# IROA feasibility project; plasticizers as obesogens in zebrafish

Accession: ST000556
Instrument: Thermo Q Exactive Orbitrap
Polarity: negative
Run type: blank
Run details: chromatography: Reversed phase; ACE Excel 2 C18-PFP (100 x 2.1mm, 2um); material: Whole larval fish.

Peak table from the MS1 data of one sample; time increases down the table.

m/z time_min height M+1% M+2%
124.015 0.05 1.1e5 - -
123.020 0.05 5.6e4 - -
163.908 0.06 1.7e5 - -
165.041 0.06 1.3e5 - -
165.906 0.06 1.2e5 - -
90.009 0.06 8.6e4 - -
94.004 0.06 5.4e4 - -
118.993 0.06 3.9e4 - -
211.940 0.06 3.5e4 - -
123.902 0.06 1.6e5 - -
116.928 0.06 1.2e5 - -
136.863 0.06 1.2e5 - -
125.900 0.06 1.1e5 - -
854.589 0.06 9.7e4 - -
135.971 0.06 7.6e4 - -
121.029 0.06 1.5e5 - -
404.845 0.06 1.1e5 - -
92.919 0.06 9.4e4 - -
164.957 0.06 9.4e4 - -
248.960 0.06 8.6e4 - -
472.835 0.06 8.0e4 - -
178.904 0.06 7.2e4 - -
113.989 0.06 7.1e4 - -
174.865 0.06 6.7e4 - -
248.888 0.06 6.4e4 - -
140.986 0.06 5.2e4 - -
134.914 0.06 5.1e4 - -
130.875 0.06 4.9e4 - -
168.876 0.06 4.7e4 - -
167.872 0.06 4.5e4 - -
114.990 0.06 3.8e4 - -
124.886 0.06 3.6e4 - -
158.847 0.06 3.4e4 - -
316.873 0.06 2.8e4 - -
257.919 0.06 2.3e4 - -
250.884 0.06 2.1e4 - -
169.868 0.06 2.0e4 - -
165.019 0.06 1.9e4 - -
89.024 0.06 1.9e4 - -
378.848 0.06 1.8e4 - -
